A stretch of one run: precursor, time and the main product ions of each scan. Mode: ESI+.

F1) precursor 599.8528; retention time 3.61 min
BEGIN PEAKS
- 599.8573  81
- 441.2683  18
- 371.2252  17
- 358.1978  12
- 340.1894  12
- 284.1956  15
- 272.1621  27
- 263.1450  25
- 245.1238  11
- 244.1299  11
- 229.1540  100
- 229.1206  19
- 227.1751  14
- 217.1331  14
- 213.1588  13
- 201.1222  19
- 187.0766  12
- 185.1635  15
- 171.1133  29
- 143.1209  23
- 129.1060  13
- 120.0837  34
END PEAKS

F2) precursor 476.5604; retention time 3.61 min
BEGIN PEAKS
- 429.2709  15
- 428.2588  16
- 263.1384  45
- 245.1238  18
- 235.1170  25
- 229.1187  52
- 217.1329  22
- 214.1193  18
- 197.1287  20
- 186.1245  27
- 183.1492  26
- 183.1134  100
- 159.1141  19
- 156.0787  18
- 143.1197  15
- 129.1047  29
- 120.0834  77
- 118.0891  35
- 110.0754  96
- 102.0586  16
- 86.1020  26
- 84.0499  22
END PEAKS

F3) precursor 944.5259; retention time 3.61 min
BEGIN PEAKS
- 944.5241  100
- 942.5498  8
- 942.4514  14
- 941.5095  10
- 940.4708  10
- 696.3562  8
- 668.2892  8
- 538.2813  9
- 473.2273  9
- 471.2354  8
- 455.2985  9
- 447.2278  11
- 358.1668  9
- 341.1435  8
- 314.1696  8
- 262.1136  8
- 244.1310  12
- 229.1521  15
- 226.1553  13
- 204.0835  9
- 187.1091  12
- 177.1059  8
END PEAKS

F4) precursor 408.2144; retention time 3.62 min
BEGIN PEAKS
- 215.1380  16
- 209.0928  25
- 201.1225  14
- 199.1090  13
- 185.1063  20
- 170.0597  14
- 166.0899  13
- 159.0939  56
- 136.0781  38
- 132.0855  21
- 130.0903  13
- 130.0676  21
- 129.1052  52
- 129.0696  18
- 120.0844  100
- 116.0751  16
- 112.0914  14
- 110.0755  64
- 102.0574  12
- 86.1015  54
- 84.0844  17
- 84.0504  14
END PEAKS

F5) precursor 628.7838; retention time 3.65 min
BEGIN PEAKS
- 524.2729  9
- 523.2805  24
- 522.2726  51
- 459.1874  8
- 442.1600  8
- 425.2186  10
- 346.1380  7
- 345.1418  18
- 328.1176  8
- 278.1532  19
- 245.1254  11
- 217.1021  14
- 216.0981  100
- 213.1615  11
- 201.1242  11
- 199.0765  16
- 181.0606  26
- 147.1140  18
- 147.0789  7
- 129.1043  10
- 105.0689  23
- 86.1020  16
END PEAKS

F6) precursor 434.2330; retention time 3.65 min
BEGIN PEAKS
- 345.2247  92
- 320.1595  26
- 245.0916  58
- 232.1432  44
- 226.1183  32
- 215.1214  29
- 201.1251  33
- 201.0882  24
- 187.1068  33
- 183.1528  25
- 175.1172  32
- 173.1298  40
- 171.1148  41
- 159.0932  46
- 155.0844  25
- 143.1205  30
- 129.1059  74
- 120.0843  100
- 116.0758  49
- 110.0742  39
- 86.1030  42
- 84.0850  27
END PEAKS

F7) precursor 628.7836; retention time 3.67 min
BEGIN PEAKS
- 628.7858  10
- 523.2745  15
- 522.2726  56
- 376.1745  5
- 355.1256  5
- 346.1400  7
- 345.1386  22
- 327.1283  6
- 278.1520  14
- 245.1231  7
- 229.1556  6
- 217.1059  9
- 216.0985  100
- 215.1405  7
- 199.0724  13
- 198.0901  6
- 188.1060  8
- 181.0623  18
- 147.1142  12
- 136.0773  8
- 129.1050  7
- 105.0701  21
END PEAKS

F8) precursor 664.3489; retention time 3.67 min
BEGIN PEAKS
- 664.3572  24
- 662.3668  22
- 662.3209  15
- 661.3580  14
- 543.2964  15
- 542.7861  40
- 542.2882  65
- 415.2158  21
- 246.1412  16
- 245.1329  43
- 244.1281  12
- 243.1295  15
- 231.0963  12
- 229.1514  17
- 229.1208  17
- 228.1321  11
- 218.1399  13
- 217.1368  100
- 215.1385  14
- 201.1221  21
- 199.1083  25
- 86.1022  16
END PEAKS

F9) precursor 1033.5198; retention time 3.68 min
BEGIN PEAKS
- 1033.5283  41
- 1031.5164  8
- 1030.5549  10
- 601.3365  16
- 600.3429  20
- 599.3395  76
- 571.3475  9
- 528.3017  22
- 510.2872  9
- 507.2285  11
- 506.2251  34
- 500.3140  8
- 486.2569  30
- 437.1973  9
- 436.1955  17
- 435.1888  100
- 415.2193  8
- 286.1392  9
- 263.1384  9
- 244.1309  9
- 229.1514  9
- 169.1030  8
END PEAKS

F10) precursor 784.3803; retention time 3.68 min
BEGIN PEAKS
- 782.4084  22
- 782.3587  12
- 655.3217  23
- 627.2781  14
- 626.2739  12
- 457.2622  15
- 456.2042  28
- 451.2101  12
- 445.1928  11
- 374.1712  12
- 366.1396  14
- 316.1472  34
- 245.1125  100
- 229.1537  17
- 217.1304  11
- 216.0977  11
- 215.1404  14
- 201.1216  23
- 187.1091  16
- 185.1659  12
- 159.0944  10
- 86.1014  26
END PEAKS

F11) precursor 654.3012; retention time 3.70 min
BEGIN PEAKS
- 652.3229  22
- 651.3456  34
- 576.2958  18
- 558.2866  23
- 529.2607  45
- 477.2330  18
- 429.2306  35
- 371.2315  20
- 327.1326  19
- 270.1816  64
- 267.1119  18
- 244.1275  50
- 229.1525  41
- 229.1213  23
- 215.1370  21
- 203.1417  18
- 203.1028  16
- 201.1260  50
- 187.1414  18
- 173.1302  19
- 171.1138  84
- 143.1203  100
END PEAKS

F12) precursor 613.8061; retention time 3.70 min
BEGIN PEAKS
- 520.2460  23
- 502.2709  26
- 475.2599  20
- 474.7611  29
- 387.1833  18
- 376.1448  38
- 356.1904  23
- 279.0987  48
- 259.1295  26
- 258.1444  24
- 251.1018  93
- 230.1200  19
- 229.1525  28
- 229.1190  100
- 227.1781  18
- 215.1431  25
- 211.1433  77
- 201.1238  84
- 197.1316  21
- 183.1506  84
- 159.0935  37
- 129.1056  22
END PEAKS

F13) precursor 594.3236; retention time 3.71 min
BEGIN PEAKS
- 592.3113  31
- 359.1725  49
- 277.1093  22
- 264.1400  28
- 263.1423  66
- 246.0934  46
- 245.1293  58
- 229.1544  86
- 229.1185  41
- 217.1345  100
- 215.1400  40
- 214.1207  57
- 213.0905  24
- 212.1018  25
- 187.1472  26
- 187.1079  34
- 186.1255  48
- 185.1668  23
- 169.1355  57
- 159.1150  22
- 129.1056  62
- 120.0823  35
END PEAKS

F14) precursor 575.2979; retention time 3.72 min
BEGIN PEAKS
- 450.2398  12
- 403.2008  17
- 360.1993  11
- 358.2117  19
- 357.2121  100
- 346.0879  27
- 337.1603  12
- 314.1754  13
- 245.1284  16
- 231.0633  13
- 229.1521  16
- 226.1192  35
- 215.1349  11
- 215.1062  15
- 203.1405  20
- 201.1255  13
- 155.0834  31
- 136.0793  13
- 132.1040  39
- 129.1048  15
- 120.0836  14
- 86.1009  22
END PEAKS

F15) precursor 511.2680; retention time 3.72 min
BEGIN PEAKS
- 495.2703  12
- 494.2756  35
- 347.2004  10
- 344.1416  20
- 300.1534  38
- 233.1629  9
- 229.1521  28
- 229.1186  21
- 215.1369  10
- 211.1451  13
- 201.1252  42
- 199.1800  12
- 185.1292  58
- 183.1530  11
- 175.1190  16
- 173.1278  11
- 158.1372  14
- 157.1355  100
- 129.1044  24
- 120.0835  28
- 102.0596  12
- 86.1005  18
END PEAKS

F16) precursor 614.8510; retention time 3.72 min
BEGIN PEAKS
- 543.2857  17
- 502.2663  25
- 486.2522  16
- 387.1859  27
- 357.2118  35
- 329.2179  30
- 279.0959  16
- 262.1180  32
- 259.1297  39
- 258.1469  19
- 251.1034  37
- 244.1286  31
- 229.1556  19
- 229.1190  100
- 217.1536  20
- 215.1393  21
- 211.1463  24
- 201.1244  77
- 183.1503  17
- 159.0913  20
- 129.1055  18
- 120.0843  19
END PEAKS

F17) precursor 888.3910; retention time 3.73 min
BEGIN PEAKS
- 888.3972  100
- 886.4957  11
- 705.3116  11
- 612.3404  16
- 611.3389  28
- 561.2048  8
- 522.2082  7
- 489.2311  8
- 435.1684  12
- 402.2079  22
- 401.2043  50
- 391.2036  7
- 377.1523  10
- 376.1516  25
- 367.1972  9
- 312.1577  12
- 310.1792  8
- 288.0992  21
- 229.1587  9
- 213.0867  16
- 187.1098  8
- 186.1252  10
END PEAKS

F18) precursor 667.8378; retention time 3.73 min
BEGIN PEAKS
- 667.8438  10
- 665.3395  4
- 653.3884  4
- 603.2921  4
- 602.7922  5
- 602.2935  11
- 567.2748  4
- 566.7726  6
- 470.2890  4
- 459.2433  7
- 403.1947  10
- 358.2015  34
- 357.2125  100
- 257.1265  5
- 229.1540  5
- 227.1193  5
- 226.1201  21
- 203.1401  12
- 186.0891  6
- 172.1116  4
- 155.0834  10
- 132.1048  4
END PEAKS

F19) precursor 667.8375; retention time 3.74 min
BEGIN PEAKS
- 602.7915  5
- 602.2966  6
- 566.7761  6
- 404.1960  5
- 403.1935  14
- 358.1994  23
- 357.2111  100
- 284.1378  4
- 260.1535  4
- 244.1303  5
- 229.1553  7
- 229.1195  4
- 227.1039  6
- 226.1196  27
- 215.1384  4
- 203.1412  13
- 198.1246  6
- 186.0891  8
- 172.1100  4
- 155.0835  21
- 147.0791  4
- 132.1052  11
END PEAKS

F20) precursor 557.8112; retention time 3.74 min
BEGIN PEAKS
- 487.2971  10
- 486.2911  38
- 360.1939  9
- 316.1625  8
- 312.2315  8
- 272.1237  9
- 260.2008  11
- 247.1125  31
- 245.1309  31
- 229.1547  9
- 228.1350  20
- 227.1031  14
- 218.1398  20
- 217.1373  100
- 215.1400  20
- 199.1813  11
- 199.1437  16
- 172.1184  11
- 171.1523  8
- 129.1066  13
- 104.0555  9
- 86.1030  10
END PEAKS

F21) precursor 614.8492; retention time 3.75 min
BEGIN PEAKS
- 502.2596  21
- 387.1832  19
- 385.2311  27
- 384.2260  22
- 357.2085  32
- 302.1561  25
- 285.1559  46
- 262.1194  21
- 259.1250  23
- 258.1451  21
- 244.1277  25
- 229.1546  51
- 229.1181  100
- 226.1166  21
- 217.1525  17
- 215.1387  20
- 201.1258  81
- 199.1794  18
- 159.0936  19
- 129.1082  18
- 120.0848  34
- 86.1023  20
END PEAKS

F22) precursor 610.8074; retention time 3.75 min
BEGIN PEAKS
- 384.2248  46
- 373.1472  28
- 316.1302  47
- 299.1002  14
- 288.1365  36
- 285.1547  31
- 279.1302  17
- 272.1743  20
- 242.1476  18
- 229.1530  63
- 229.1177  23
- 215.1408  23
- 201.1222  26
- 197.1296  18
- 187.0747  19
- 169.1359  16
- 159.0929  100
- 141.0687  16
- 136.0785  22
- 129.1046  47
- 120.0846  24
- 86.1015  19
END PEAKS

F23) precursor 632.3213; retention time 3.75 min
BEGIN PEAKS
- 415.2063  14
- 358.2153  15
- 357.2089  100
- 278.1181  16
- 244.1268  15
- 229.1556  28
- 229.1114  19
- 228.1353  15
- 227.1082  16
- 226.1206  29
- 216.1014  15
- 203.1386  18
- 201.1239  29
- 187.1101  18
- 186.0933  17
- 185.1708  15
- 155.0837  32
- 147.0785  31
- 129.1058  21
- 116.0731  22
- 110.0744  14
- 86.1041  13
END PEAKS

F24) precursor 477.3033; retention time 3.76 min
BEGIN PEAKS
- 468.2416  11
- 397.2068  21
- 369.2133  9
- 331.2333  9
- 284.1236  37
- 263.1375  17
- 229.1521  10
- 227.1756  61
- 218.1483  8
- 217.1371  8
- 215.1395  7
- 211.1437  7
- 201.1228  8
- 200.1824  15
- 199.1808  100
- 183.1482  7
- 159.0904  8
- 155.0841  9
- 147.1164  10
- 129.1053  19
- 120.0836  16
- 86.1016  20
END PEAKS

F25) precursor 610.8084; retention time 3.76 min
BEGIN PEAKS
- 460.2151  32
- 385.2419  20
- 384.2209  20
- 373.1490  19
- 316.1281  23
- 294.1809  21
- 285.1485  23
- 279.1336  35
- 272.1730  28
- 243.1324  51
- 242.1501  19
- 229.1547  47
- 215.1405  42
- 203.1218  22
- 201.1215  20
- 199.1103  18
- 197.1293  23
- 187.1108  19
- 187.0734  43
- 159.0941  100
- 136.0776  35
- 129.1061  52
END PEAKS

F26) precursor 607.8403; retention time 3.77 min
BEGIN PEAKS
- 588.3113  26
- 460.2222  24
- 401.2007  22
- 342.2017  25
- 300.1557  33
- 288.1362  28
- 272.1659  30
- 263.1422  44
- 244.1354  27
- 243.1334  97
- 231.1150  23
- 229.1569  34
- 215.1399  100
- 212.1036  34
- 203.1234  31
- 201.1212  23
- 197.1285  22
- 159.0936  77
- 136.0772  23
- 129.1066  44
- 120.0839  26
- 86.1022  25
END PEAKS

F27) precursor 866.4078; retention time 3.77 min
BEGIN PEAKS
- 866.4061  100
- 606.2372  7
- 558.2762  7
- 516.2070  11
- 505.2942  7
- 491.2593  9
- 393.1852  8
- 392.1931  9
- 389.2041  9
- 371.1898  8
- 364.1392  7
- 333.1888  21
- 328.1111  13
- 246.1301  10
- 244.0988  9
- 229.1585  21
- 229.1228  9
- 207.1157  8
- 187.1081  14
- 157.0974  7
- 129.1067  9
- 120.0819  7
END PEAKS

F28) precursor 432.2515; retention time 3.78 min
BEGIN PEAKS
- 377.1383  22
- 273.1353  26
- 272.1730  32
- 263.1390  65
- 260.1957  24
- 230.0780  28
- 229.1535  73
- 227.1017  32
- 201.1227  43
- 200.1790  28
- 200.1427  29
- 199.1819  83
- 173.1270  31
- 159.0938  49
- 157.1354  38
- 147.1142  37
- 143.1212  56
- 129.1047  75
- 120.0836  100
- 116.0745  23
- 86.1013  39
- 84.0531  25
END PEAKS

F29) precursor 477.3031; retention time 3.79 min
BEGIN PEAKS
- 468.2425  8
- 440.2496  7
- 398.2130  5
- 397.2107  17
- 369.2124  8
- 331.2333  9
- 285.1271  6
- 284.1239  35
- 263.1382  8
- 228.1815  8
- 227.1749  74
- 218.1479  10
- 215.1392  7
- 200.1825  11
- 199.1814  100
- 173.1289  5
- 159.0932  9
- 155.0846  10
- 147.1154  5
- 129.1051  10
- 120.0827  11
- 86.1021  17
END PEAKS

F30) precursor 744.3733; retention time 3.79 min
BEGIN PEAKS
- 742.4160  20
- 741.4203  25
- 614.3182  18
- 554.3107  14
- 553.3035  26
- 530.2804  19
- 529.2815  100
- 516.2658  17
- 515.2443  29
- 513.2864  11
- 463.2345  12
- 460.2387  16
- 459.2438  28
- 445.2282  13
- 402.1604  30
- 318.1256  10
- 283.1767  19
- 260.0891  15
- 247.1102  58
- 243.1350  11
- 229.1534  19
- 217.1226  15
END PEAKS

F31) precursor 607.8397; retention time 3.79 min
BEGIN PEAKS
- 606.3080  30
- 460.2180  31
- 342.2000  28
- 316.1334  28
- 285.1533  29
- 279.1330  27
- 244.1326  30
- 243.1337  57
- 242.1487  27
- 229.1559  65
- 229.1195  37
- 228.1352  30
- 215.1387  100
- 213.1633  25
- 203.1216  35
- 199.1808  33
- 197.1300  29
- 187.0753  31
- 159.0938  55
- 129.1052  45
- 120.0843  44
- 86.1013  27
END PEAKS

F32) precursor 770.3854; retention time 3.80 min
BEGIN PEAKS
- 768.4152  20
- 768.3497  25
- 767.4406  16
- 661.8307  22
- 661.3380  51
- 657.3442  15
- 571.3231  17
- 535.2601  16
- 534.2520  62
- 513.2820  18
- 447.2572  27
- 413.2413  15
- 395.1861  16
- 358.2072  15
- 358.1661  15
- 279.1385  28
- 263.1372  15
- 229.1534  20
- 228.1375  15
- 188.1156  25
- 187.1091  100
- 147.0795  17
END PEAKS

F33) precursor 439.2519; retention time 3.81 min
BEGIN PEAKS
- 346.2247  40
- 345.2211  81
- 328.2001  27
- 253.1674  29
- 232.1408  53
- 229.1548  29
- 226.1184  52
- 215.1115  30
- 209.0942  20
- 208.1082  29
- 199.1821  45
- 185.1293  46
- 175.1206  54
- 159.0939  21
- 157.1373  64
- 136.0748  21
- 130.0516  20
- 129.1048  100
- 120.0845  51
- 116.0755  37
- 110.0749  23
- 86.1006  51
END PEAKS

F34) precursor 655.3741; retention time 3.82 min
BEGIN PEAKS
- 627.3384  8
- 584.3401  15
- 513.2993  12
- 472.2577  20
- 471.2540  100
- 454.2264  11
- 385.2478  10
- 325.1852  23
- 314.2014  8
- 297.1951  9
- 296.1964  12
- 263.1395  6
- 261.1619  8
- 260.1601  41
- 244.1256  6
- 229.1532  11
- 212.1027  30
- 201.1243  15
- 173.1274  7
- 147.0788  68
- 130.0524  17
- 86.1018  7
END PEAKS

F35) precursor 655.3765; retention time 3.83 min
BEGIN PEAKS
- 627.3424  9
- 584.3411  25
- 526.2954  8
- 513.3005  17
- 486.2948  9
- 472.2572  28
- 471.2544  100
- 454.2280  18
- 385.2423  14
- 325.1857  24
- 314.2039  10
- 297.1928  10
- 296.1977  15
- 261.1626  7
- 260.1607  46
- 229.1514  13
- 229.1168  9
- 212.1026  48
- 201.1232  18
- 147.0780  93
- 130.0529  23
- 86.1019  13
END PEAKS

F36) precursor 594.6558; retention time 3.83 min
BEGIN PEAKS
- 594.6526  9
- 566.2849  9
- 560.3237  10
- 390.2134  21
- 350.2199  25
- 263.1418  11
- 251.1501  14
- 242.1486  12
- 240.1337  10
- 238.1380  12
- 237.1334  100
- 220.1076  29
- 209.1416  21
- 204.1356  39
- 201.1228  9
- 187.1456  11
- 166.0632  33
- 159.0928  28
- 147.1145  14
- 129.1048  44
- 110.0749  14
- 86.1017  12
END PEAKS

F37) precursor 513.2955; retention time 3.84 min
BEGIN PEAKS
- 513.2968  100
- 496.2948  11
- 495.2828  32
- 389.2873  14
- 388.2877  26
- 370.2724  46
- 335.2404  7
- 284.1861  8
- 229.1528  12
- 228.1299  8
- 211.1475  7
- 201.1267  11
- 187.1119  8
- 183.1512  8
- 171.1152  26
- 159.1223  9
- 143.1212  15
- 129.1062  27
- 126.0261  7
- 120.0863  11
- 110.0753  8
- 86.1027  18
END PEAKS

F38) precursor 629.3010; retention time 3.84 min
BEGIN PEAKS
- 627.3828  60
- 626.3871  84
- 513.3013  19
- 438.2721  26
- 399.2247  36
- 371.2261  19
- 350.1721  17
- 325.1867  35
- 288.1008  69
- 260.1574  28
- 244.1291  22
- 234.1219  25
- 230.1566  32
- 229.1539  100
- 215.1385  27
- 201.1216  21
- 187.1095  25
- 174.0621  22
- 147.0803  73
- 146.0655  20
- 136.0770  18
- 129.1045  29
END PEAKS

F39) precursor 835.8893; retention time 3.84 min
BEGIN PEAKS
- 835.8899  100
- 833.3977  40
- 792.4061  21
- 791.4020  39
- 722.2923  30
- 636.2685  24
- 635.2628  88
- 633.3483  25
- 607.2683  20
- 523.1763  21
- 522.2629  30
- 522.1801  96
- 521.2574  95
- 520.2523  96
- 390.2126  25
- 389.2124  98
- 350.1403  21
- 332.1257  38
- 280.1306  23
- 218.1462  21
- 147.1156  21
- 120.0854  27
END PEAKS

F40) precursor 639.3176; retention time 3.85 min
BEGIN PEAKS
- 339.2414  28
- 295.1614  22
- 272.1602  29
- 254.1470  52
- 245.1151  24
- 237.1335  34
- 235.1097  38
- 215.1394  33
- 213.1602  52
- 211.1465  33
- 207.1136  23
- 199.1091  36
- 197.1280  33
- 185.1655  100
- 183.1478  27
- 159.0925  36
- 155.0813  32
- 136.0772  42
- 129.1055  77
- 120.0851  58
- 110.0733  30
- 86.1023  35
END PEAKS

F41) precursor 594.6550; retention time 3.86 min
BEGIN PEAKS
- 594.6566  21
- 560.3142  12
- 390.2132  38
- 350.2177  32
- 263.1385  16
- 251.1500  16
- 240.1361  12
- 238.1371  18
- 237.1344  100
- 223.1541  11
- 220.1096  34
- 209.1403  22
- 204.1341  44
- 187.1080  11
- 186.1234  12
- 166.0624  51
- 159.0933  30
- 147.1143  14
- 129.1049  66
- 120.0842  10
- 110.0755  19
- 86.1012  12
END PEAKS

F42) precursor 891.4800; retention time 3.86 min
BEGIN PEAKS
- 891.4812  100
- 889.9420  14
- 889.4991  19
- 889.4364  27
- 888.4537  31
- 887.4272  12
- 746.3912  14
- 706.3441  11
- 695.3239  13
- 694.3140  27
- 532.2585  20
- 531.2585  73
- 513.2926  15
- 459.1761  13
- 453.1792  21
- 329.1572  14
- 286.1343  12
- 237.1277  13
- 229.1571  18
- 216.1358  12
- 187.1103  18
- 147.0785  14
END PEAKS

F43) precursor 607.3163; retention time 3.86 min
BEGIN PEAKS
- 485.2761  4
- 302.1524  4
- 276.1338  5
- 263.1351  4
- 245.1326  15
- 244.1295  100
- 229.1559  4
- 229.1161  5
- 213.1633  4
- 211.1449  5
- 205.0965  9
- 201.1260  5
- 197.1272  4
- 188.0684  12
- 185.1665  4
- 173.1334  5
- 169.1358  4
- 159.0893  7
- 155.0840  13
- 147.0821  4
- 129.1051  13
- 110.0741  8
END PEAKS

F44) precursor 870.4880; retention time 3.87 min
BEGIN PEAKS
- 870.4969  18
- 586.3301  38
- 585.3229  100
- 567.3066  18
- 513.2958  15
- 487.2553  25
- 486.2540  94
- 469.2424  13
- 468.2434  27
- 458.2552  30
- 456.2471  13
- 385.2300  16
- 373.1685  19
- 287.1749  19
- 286.1763  65
- 243.1324  15
- 229.1565  14
- 215.1349  16
- 213.1636  12
- 211.1438  15
- 171.1135  12
- 147.0798  12
END PEAKS

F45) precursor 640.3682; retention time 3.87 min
BEGIN PEAKS
- 452.3065  25
- 415.2201  39
- 339.2341  30
- 328.1862  28
- 284.1981  27
- 263.1318  24
- 263.0982  29
- 245.1143  52
- 244.1291  39
- 237.1315  40
- 229.1539  44
- 227.1030  26
- 215.1400  55
- 213.1593  64
- 197.1295  27
- 185.1670  100
- 173.0941  24
- 159.0921  25
- 147.0783  38
- 129.1076  52
- 120.0859  48
- 110.0777  25
END PEAKS

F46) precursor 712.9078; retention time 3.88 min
BEGIN PEAKS
- 712.9086  53
- 687.3704  16
- 686.3726  47
- 647.3671  16
- 583.3438  14
- 488.2690  16
- 470.2604  31
- 375.1873  36
- 342.2108  14
- 341.2180  39
- 263.1451  16
- 261.1432  31
- 258.1166  15
- 244.1314  23
- 244.0922  28
- 243.1372  38
- 229.1565  30
- 217.1398  18
- 214.1636  16
- 213.1595  100
- 187.1094  33
- 185.1668  71
END PEAKS

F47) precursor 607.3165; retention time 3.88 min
BEGIN PEAKS
- 279.1332  7
- 263.1396  5
- 246.1328  5
- 245.1308  17
- 244.1283  100
- 230.1150  4
- 229.1535  7
- 215.1382  9
- 205.0990  5
- 202.1272  4
- 201.1236  8
- 199.1805  4
- 188.0723  18
- 187.1479  5
- 185.1657  7
- 173.1320  5
- 173.0920  4
- 159.0919  5
- 155.0842  11
- 129.1066  15
- 110.0769  5
- 84.0854  5
END PEAKS

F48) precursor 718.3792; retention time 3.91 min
BEGIN PEAKS
- 456.2439  63
- 449.2049  29
- 428.2538  32
- 399.2216  33
- 357.1769  36
- 339.1667  29
- 300.1543  78
- 286.1422  70
- 272.1617  36
- 270.1811  96
- 263.1378  40
- 229.1545  55
- 229.1180  71
- 228.1333  30
- 215.1423  42
- 201.1260  36
- 187.0769  33
- 171.1147  100
- 159.0900  35
- 150.0608  51
- 143.1185  55
- 120.0827  28
END PEAKS

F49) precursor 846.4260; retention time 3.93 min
BEGIN PEAKS
- 846.4369  9
- 844.4905  5
- 844.4385  3
- 843.3601  2
- 808.0064  4
- 728.3849  4
- 615.3017  2
- 500.2636  2
- 472.2556  2
- 461.2529  3
- 442.2664  2
- 399.2202  2
- 387.1908  3
- 371.1936  3
- 358.2211  3
- 357.2074  9
- 357.1754  3
- 286.1450  3
- 245.1317  11
- 244.1289  100
- 243.1318  3
- 155.0831  2
END PEAKS

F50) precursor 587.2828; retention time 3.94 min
BEGIN PEAKS
- 585.3404  29
- 330.1349  25
- 328.1526  21
- 245.1260  22
- 245.0754  28
- 243.1305  29
- 243.1116  30
- 229.1176  34
- 215.1418  23
- 213.1625  30
- 213.1242  24
- 201.0907  22
- 199.1847  24
- 187.1104  27
- 186.1296  21
- 185.1670  61
- 173.1319  34
- 171.1142  26
- 159.0914  30
- 129.1048  46
- 120.0844  100
- 102.0592  21
END PEAKS

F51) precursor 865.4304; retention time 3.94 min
BEGIN PEAKS
- 865.4329  63
- 847.4240  17
- 747.3738  20
- 746.3695  47
- 718.3786  15
- 676.3372  16
- 675.3346  47
- 647.3376  14
- 633.2883  46
- 562.2501  42
- 528.2642  64
- 518.2647  14
- 510.2547  11
- 447.2216  18
- 413.2363  31
- 405.1760  18
- 385.2432  34
- 344.1430  30
- 334.1379  25
- 301.1584  15
- 300.1548  100
- 185.1298  15
END PEAKS

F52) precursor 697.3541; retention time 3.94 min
BEGIN PEAKS
- 697.3523  45
- 694.3560  19
- 516.2816  48
- 499.2686  27
- 498.2684  47
- 494.2630  19
- 493.2637  100
- 488.2838  19
- 458.2336  16
- 403.1944  22
- 385.1847  27
- 357.1776  19
- 342.2030  34
- 312.1921  20
- 295.1625  17
- 279.1301  18
- 247.1470  16
- 243.1340  18
- 229.1551  28
- 229.1172  33
- 213.1577  16
- 199.1033  20
END PEAKS

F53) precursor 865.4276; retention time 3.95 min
BEGIN PEAKS
- 865.4327  44
- 746.3712  33
- 676.3432  20
- 675.3380  39
- 647.3416  13
- 634.2905  13
- 633.2902  29
- 562.2475  54
- 529.2662  14
- 528.2642  59
- 457.2220  14
- 447.2244  19
- 413.2380  23
- 385.2424  30
- 344.1461  41
- 334.1399  27
- 301.1602  14
- 300.1539  100
- 263.1019  24
- 229.1191  18
- 201.1254  17
- 185.1306  25
END PEAKS

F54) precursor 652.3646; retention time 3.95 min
BEGIN PEAKS
- 546.3022  12
- 496.2642  10
- 495.7622  13
- 315.2060  13
- 314.2073  56
- 263.1389  11
- 242.1501  11
- 229.1562  21
- 227.1038  30
- 215.1395  29
- 214.1600  15
- 213.1599  100
- 212.1012  11
- 201.1270  14
- 199.1118  12
- 197.1276  12
- 189.0850  10
- 187.1465  11
- 185.1660  46
- 159.0937  10
- 129.1045  14
- 120.0842  20
END PEAKS

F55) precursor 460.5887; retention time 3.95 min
BEGIN PEAKS
- 364.1533  23
- 315.1686  12
- 277.1179  32
- 249.1216  16
- 244.1664  52
- 244.1301  23
- 235.1085  27
- 233.1698  14
- 226.1584  18
- 226.1204  12
- 215.1422  19
- 208.1142  12
- 207.1127  100
- 187.1461  13
- 187.1072  14
- 183.1528  15
- 159.1149  17
- 130.0892  12
- 129.1051  29
- 120.0846  60
- 110.0777  15
- 86.1021  20
END PEAKS

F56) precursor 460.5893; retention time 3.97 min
BEGIN PEAKS
- 277.1182  21
- 249.1266  18
- 244.1669  51
- 244.1292  19
- 243.1341  15
- 235.1015  16
- 229.1543  17
- 227.1037  17
- 226.1164  22
- 217.1327  16
- 213.0842  16
- 207.1127  100
- 197.1295  17
- 187.1067  18
- 159.1175  17
- 159.0941  16
- 156.0784  16
- 147.1115  25
- 136.0810  16
- 129.1043  65
- 120.0846  39
- 86.1023  22
END PEAKS

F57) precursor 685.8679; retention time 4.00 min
BEGIN PEAKS
- 685.8743  23
- 606.3201  17
- 491.2868  20
- 463.2933  20
- 392.1799  20
- 344.1964  13
- 343.1969  66
- 328.2220  29
- 311.2109  14
- 310.2102  86
- 310.1453  14
- 249.1611  12
- 243.1339  15
- 229.1557  29
- 227.1750  23
- 215.1393  100
- 201.1258  19
- 199.1828  35
- 197.1278  42
- 187.1469  35
- 136.0792  21
- 86.1008  43
END PEAKS

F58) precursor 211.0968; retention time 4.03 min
BEGIN PEAKS
- 149.0629  14
- 138.1282  3
- 107.0460  3
- 106.0431  9
- 105.0375  100
- 77.0453  17
END PEAKS

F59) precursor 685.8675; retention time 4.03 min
BEGIN PEAKS
- 557.2939  20
- 556.2859  19
- 427.2520  20
- 374.2247  25
- 356.2219  18
- 343.1975  21
- 314.1748  28
- 310.2106  51
- 243.1331  59
- 242.1497  27
- 217.1202  40
- 215.1397  100
- 211.1455  19
- 201.1229  30
- 199.1787  32
- 197.1299  34
- 189.1252  19
- 187.1429  47
- 187.1107  29
- 173.1302  22
- 147.0787  23
- 120.0832  57
END PEAKS

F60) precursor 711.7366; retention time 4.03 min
BEGIN PEAKS
- 709.3995  21
- 498.2844  16
- 480.2770  17
- 462.2644  13
- 264.1463  28
- 263.1376  100
- 259.0961  12
- 251.1524  13
- 247.1140  17
- 244.1336  26
- 229.1530  45
- 228.1319  15
- 227.1744  11
- 223.1554  14
- 215.1388  20
- 213.1601  21
- 201.1251  20
- 187.1057  13
- 147.0801  14
- 120.0868  13
- 116.0742  13
- 102.0598  14
END PEAKS

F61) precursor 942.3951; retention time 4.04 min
BEGIN PEAKS
- 942.4016  100
- 940.5516  24
- 939.5442  28
- 939.4890  11
- 856.4083  19
- 855.4129  36
- 757.3427  29
- 756.3443  77
- 716.3627  12
- 644.2539  21
- 643.2614  80
- 611.3364  15
- 601.3323  11
- 573.2280  24
- 572.2189  59
- 501.1869  62
- 473.1888  20
- 388.0965  19
- 369.1232  14
- 229.1579  14
- 215.1437  20
- 147.1155  17
END PEAKS

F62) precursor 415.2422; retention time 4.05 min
BEGIN PEAKS
- 344.1753  11
- 342.1436  8
- 327.1747  10
- 326.1715  72
- 304.1319  8
- 276.1711  10
- 258.1601  19
- 255.1096  9
- 230.1549  12
- 229.1562  100
- 211.1482  10
- 185.0961  8
- 183.1505  8
- 173.1296  11
- 171.1130  10
- 159.0937  22
- 156.0781  8
- 130.1055  13
- 130.0744  8
- 129.1058  23
- 120.0868  10
- 112.1178  9
END PEAKS

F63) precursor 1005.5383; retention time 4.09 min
BEGIN PEAKS
- 1005.5350  34
- 859.4518  4
- 793.3954  10
- 759.4122  5
- 758.4123  6
- 695.3160  10
- 694.3171  14
- 572.2123  4
- 533.2565  9
- 532.2593  22
- 531.2530  100
- 501.1719  4
- 476.2961  5
- 475.2829  6
- 385.1819  9
- 312.2262  18
- 284.1406  12
- 263.1385  5
- 245.1241  4
- 229.1541  6
- 185.1699  4
- 171.1140  5
END PEAKS

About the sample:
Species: Mus musculus
Acquired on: maXis 4G
Material: duodenum
Treatment: glycocholic acid gavage
Extract: methanol-water (7:3)
Title: Bile acids gavage experiment
